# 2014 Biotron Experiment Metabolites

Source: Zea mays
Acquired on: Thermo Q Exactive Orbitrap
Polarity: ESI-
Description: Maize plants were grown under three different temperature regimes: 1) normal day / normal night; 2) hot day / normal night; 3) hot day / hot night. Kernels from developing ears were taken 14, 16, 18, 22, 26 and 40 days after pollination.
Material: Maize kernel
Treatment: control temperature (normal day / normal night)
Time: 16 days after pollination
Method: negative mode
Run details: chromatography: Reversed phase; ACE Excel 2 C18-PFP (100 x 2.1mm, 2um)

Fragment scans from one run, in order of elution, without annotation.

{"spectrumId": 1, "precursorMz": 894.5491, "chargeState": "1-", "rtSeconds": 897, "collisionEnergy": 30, "x": [112.9855,279.2322], "rel": [100,6]}

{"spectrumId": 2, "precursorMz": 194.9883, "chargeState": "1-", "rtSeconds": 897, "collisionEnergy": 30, "x": [92.9279,128.0353,130.9928,181.0019], "rel": [4,5,100,23]}

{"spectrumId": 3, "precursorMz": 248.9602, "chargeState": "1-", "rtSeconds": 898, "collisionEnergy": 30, "x": [112.9858], "rel": [100]}

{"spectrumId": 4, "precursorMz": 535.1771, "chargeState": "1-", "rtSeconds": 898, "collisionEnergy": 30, "x": [65.9802,92.1045,96.9924,98.9716,137.0474,267.0083,439.1472,449.1615,469.1674], "rel": [9,17,17,75,12,14,13,24,100]}

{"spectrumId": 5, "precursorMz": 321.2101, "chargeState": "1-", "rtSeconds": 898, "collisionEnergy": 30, "x": [92.1029,96.9597,146.0553,321.2092], "rel": [1,14,1,100]}

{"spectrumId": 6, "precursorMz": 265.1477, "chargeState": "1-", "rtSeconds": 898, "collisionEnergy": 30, "x": [51.0170,61.9875,96.9597,112.9858,117.0204,194.0766,203.8707,265.1474], "rel": [2,6,21,12,3,9,3,100]}

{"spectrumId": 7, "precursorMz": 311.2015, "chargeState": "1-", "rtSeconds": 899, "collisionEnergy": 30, "x": [149.0972,150.1005,311.2005], "rel": [50,3,100]}

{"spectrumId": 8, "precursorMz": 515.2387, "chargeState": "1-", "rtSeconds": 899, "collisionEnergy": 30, "x": [167.0111,279.2330,280.2381], "rel": [3,100,10]}

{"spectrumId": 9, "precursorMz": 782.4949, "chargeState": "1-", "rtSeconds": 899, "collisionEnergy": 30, "x": [140.0120,152.9962,196.0388,255.2327,279.2332,280.2371,506.2546,645.7747], "rel": [3,3,3,36,100,6,3,3]}

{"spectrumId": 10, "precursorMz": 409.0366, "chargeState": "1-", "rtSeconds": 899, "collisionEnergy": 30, "x": [55.0019,90.8645,96.9758,98.9716,124.9709,152.9845,152.9961,169.0278,181.0080,189.0333,263.0842,323.0180,324.0223,341.0285,343.0256], "rel": [4,4,27,100,5,7,26,17,4,15,4,99,7,5,7]}

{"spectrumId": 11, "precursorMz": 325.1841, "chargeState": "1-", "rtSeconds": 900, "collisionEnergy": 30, "x": [64.0794,325.1843], "rel": [1,100]}

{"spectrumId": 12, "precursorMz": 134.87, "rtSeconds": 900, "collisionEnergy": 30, "x": [115.0206], "rel": [100]}

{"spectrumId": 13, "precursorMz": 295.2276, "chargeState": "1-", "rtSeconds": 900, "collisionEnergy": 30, "x": [58.0285,59.0130,66.0906,71.0491,83.0498,97.0648,99.0809,112.9858,122.9130,165.9513,169.1595,230.9865,232.2675,251.2381,277.2174,295.2271], "rel": [1,2,1,1,2,1,1,2,1,1,2,2,1,3,5,100]}

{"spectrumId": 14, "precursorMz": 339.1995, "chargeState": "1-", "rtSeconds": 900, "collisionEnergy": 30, "x": [59.0130,59.0177,114.1434,277.9534,291.3301,315.9103,339.2009], "rel": [2,1,1,1,1,1,100]}

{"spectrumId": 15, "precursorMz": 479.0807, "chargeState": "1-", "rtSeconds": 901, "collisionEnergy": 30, "x": [54.9454,221.7506,323.0204,441.3782], "rel": [53,50,100,59]}

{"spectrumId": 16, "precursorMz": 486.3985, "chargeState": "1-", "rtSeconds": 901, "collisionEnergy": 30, "x": [67.2722,71.6334,77.6418,83.7545,91.6376,113.8435,141.0481], "rel": [75,84,93,75,73,80,100]}

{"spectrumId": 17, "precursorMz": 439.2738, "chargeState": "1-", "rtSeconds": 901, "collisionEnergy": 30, "x": [96.9595,160.0654,215.2474,254.8953,263.9948,288.8693,410.2738,439.2741], "rel": [9,2,2,2,2,2,2,100]}

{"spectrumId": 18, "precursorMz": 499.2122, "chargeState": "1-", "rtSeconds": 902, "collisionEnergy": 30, "x": [66.9440,92.1103,146.8286,300.9193], "rel": [20,100,19,21]}

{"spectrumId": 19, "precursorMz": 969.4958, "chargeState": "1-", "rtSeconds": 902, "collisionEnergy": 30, "x": [112.9853,121.9491,152.9961,214.9758,223.0013,241.0124,255.2337,279.2331,391.2274,553.2794,833.5234,834.5203,834.8137], "rel": [33,5,32,7,11,83,82,100,29,34,73,7,7]}

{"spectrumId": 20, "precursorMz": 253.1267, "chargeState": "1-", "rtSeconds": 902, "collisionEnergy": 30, "x": [64.8992,116.9285,117.0195,196.0571,253.1270], "rel": [5,8,7,12,100]}

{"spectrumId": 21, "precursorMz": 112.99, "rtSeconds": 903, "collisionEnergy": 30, "x": [68.9951,84.9904], "rel": [100,4]}

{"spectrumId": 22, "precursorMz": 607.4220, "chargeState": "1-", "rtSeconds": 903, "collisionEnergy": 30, "x": [85.1204,112.9854,171.1021,241.0228,260.7699,318.3098,329.0230], "rel": [58,83,100,62,65,65,61]}

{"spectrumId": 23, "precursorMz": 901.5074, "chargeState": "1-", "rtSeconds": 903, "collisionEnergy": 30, "x": [78.9582,96.9696,112.9855,152.9960,223.0007,241.0125,255.2330,255.2574,256.2384,259.0229,279.2330,280.2366,297.0388,315.0475,391.2261,553.2782,571.2908,577.2756,833.5212,834.5255], "rel": [12,3,27,26,19,65,83,3,3,4,100,7,10,3,26,25,4,3,46,10]}

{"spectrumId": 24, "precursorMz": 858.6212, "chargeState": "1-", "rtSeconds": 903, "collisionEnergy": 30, "x": [78.9584,152.9968,168.0433,241.0131,279.2330,280.2365,281.2484,283.2646,307.2633,311.2954,312.2992], "rel": [5,3,10,6,100,7,15,3,9,31,2]}

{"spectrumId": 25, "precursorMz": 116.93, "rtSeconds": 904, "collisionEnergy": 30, "x": [71.0130,73.0289,89.0140,99.9255,115.0527,116.9285], "rel": [3,11,1,13,1,100]}

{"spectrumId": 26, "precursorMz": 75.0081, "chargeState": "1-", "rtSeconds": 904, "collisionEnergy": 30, "x": [53.2133,69.2218,72.9925,75.0082], "rel": [2,3,5,100]}

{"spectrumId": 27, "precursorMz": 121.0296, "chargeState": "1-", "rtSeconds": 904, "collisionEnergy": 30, "x": [51.7674,61.9874,113.7559,121.0292], "rel": [9,26,10,100]}

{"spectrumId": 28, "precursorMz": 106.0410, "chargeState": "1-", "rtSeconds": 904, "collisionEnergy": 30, "x": [54.3246,65.0137,84.6723,106.0410], "rel": [15,67,15,100]}

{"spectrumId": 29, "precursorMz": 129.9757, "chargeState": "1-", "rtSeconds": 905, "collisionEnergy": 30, "x": [61.9876], "rel": [100]}

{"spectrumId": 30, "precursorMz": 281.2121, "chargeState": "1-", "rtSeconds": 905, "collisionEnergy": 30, "x": [61.9877,71.0496,164.9301,221.1313,281.2137], "rel": [32,23,16,21,100]}

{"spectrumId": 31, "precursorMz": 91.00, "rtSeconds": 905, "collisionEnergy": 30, "x": [59.8142,69.7032,73.9191,79.5767,87.7815], "rel": [90,94,90,95,100]}

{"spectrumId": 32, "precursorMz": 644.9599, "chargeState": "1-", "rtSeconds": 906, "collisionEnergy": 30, "x": [117.9106,118.9928,127.8396,167.1337,168.9896,499.8773], "rel": [24,40,21,25,100,24]}

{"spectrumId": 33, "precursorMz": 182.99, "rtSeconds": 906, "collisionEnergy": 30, "x": [68.9951,112.9854,113.9891], "rel": [25,100,3]}

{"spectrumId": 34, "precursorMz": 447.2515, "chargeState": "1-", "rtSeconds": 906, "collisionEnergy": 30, "x": [110.9857,167.0119,185.0219,279.2320,280.2365], "rel": [2,5,3,100,13]}

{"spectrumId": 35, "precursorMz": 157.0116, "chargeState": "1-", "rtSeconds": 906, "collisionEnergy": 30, "x": [89.0240,90.0271], "rel": [100,5]}

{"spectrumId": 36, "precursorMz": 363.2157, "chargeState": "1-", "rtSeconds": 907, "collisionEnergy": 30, "x": [77.8858,79.9367,92.1041,98.9716,160.0215,161.9702,163.9671,218.0579,295.2266,296.2303,339.0143], "rel": [5,5,7,7,5,7,6,5,100,6,6]}

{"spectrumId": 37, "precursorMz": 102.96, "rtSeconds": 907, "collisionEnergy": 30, "x": [50.4887,59.0128,59.0791,62.4408,74.9611,79.2485,80.8026], "rel": [52,100,55,53,56,49,50]}

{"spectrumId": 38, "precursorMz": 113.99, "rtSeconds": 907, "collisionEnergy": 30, "x": [68.9950,69.9986,84.9903], "rel": [100,2,4]}

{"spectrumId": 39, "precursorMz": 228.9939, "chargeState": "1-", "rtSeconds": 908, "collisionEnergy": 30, "x": [68.9952,92.1025,112.9854,132.9922,182.9890,207.2640,217.9146], "rel": [5,5,100,3,45,2,2]}

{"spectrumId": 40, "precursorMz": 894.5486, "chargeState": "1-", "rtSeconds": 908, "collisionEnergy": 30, "x": [112.9858,279.2336], "rel": [100,7]}

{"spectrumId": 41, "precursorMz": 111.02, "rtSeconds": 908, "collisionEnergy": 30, "x": [59.0131,67.0183,111.0196], "rel": [100,2,15]}

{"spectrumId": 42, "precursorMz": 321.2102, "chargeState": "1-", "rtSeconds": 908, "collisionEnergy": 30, "x": [51.8926,65.8383,71.5031,72.3293,75.9611,96.9597,142.2291,321.2092], "rel": [2,2,2,2,2,19,2,100]}

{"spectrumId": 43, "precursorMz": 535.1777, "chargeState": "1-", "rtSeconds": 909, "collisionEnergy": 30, "x": [51.0427,64.0375,92.1104,96.9758,98.9717,237.2379,394.6519,449.1606,469.1685], "rel": [9,10,31,15,100,11,12,12,90]}

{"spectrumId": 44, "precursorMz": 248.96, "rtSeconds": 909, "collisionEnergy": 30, "x": [112.9855], "rel": [100]}

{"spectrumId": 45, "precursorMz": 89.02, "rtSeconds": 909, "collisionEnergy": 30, "x": [59.0130,71.0130,71.0448,89.0240], "rel": [10,3,2,100]}

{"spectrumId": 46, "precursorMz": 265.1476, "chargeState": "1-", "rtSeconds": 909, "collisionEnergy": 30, "x": [61.9876,94.0557,96.9596,112.9857,194.0769,265.1474], "rel": [5,3,21,12,15,100]}

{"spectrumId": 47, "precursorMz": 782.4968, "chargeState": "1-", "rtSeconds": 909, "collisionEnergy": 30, "x": [78.9584,140.0124,194.1037,255.2327,279.2332,280.2370,380.1685,673.1555], "rel": [2,3,2,28,100,15,2,3]}

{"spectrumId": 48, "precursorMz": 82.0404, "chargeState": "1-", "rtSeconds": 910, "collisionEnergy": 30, "x": [82.0405], "rel": [100]}

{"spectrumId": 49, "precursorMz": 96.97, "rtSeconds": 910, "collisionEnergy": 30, "x": [78.9585,96.9694], "rel": [100,19]}

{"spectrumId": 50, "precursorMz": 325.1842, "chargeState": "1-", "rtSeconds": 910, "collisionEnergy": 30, "x": [51.6212,57.2970,69.6988,86.8382,89.3220,89.6971,183.0110,249.4420,325.1840], "rel": [2,2,2,2,2,2,3,2,100]}

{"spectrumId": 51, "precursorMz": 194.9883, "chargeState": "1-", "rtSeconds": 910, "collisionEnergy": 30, "x": [121.0273,128.0353,130.9924,165.0531,171.9504,181.0011], "rel": [4,6,100,4,4,32]}
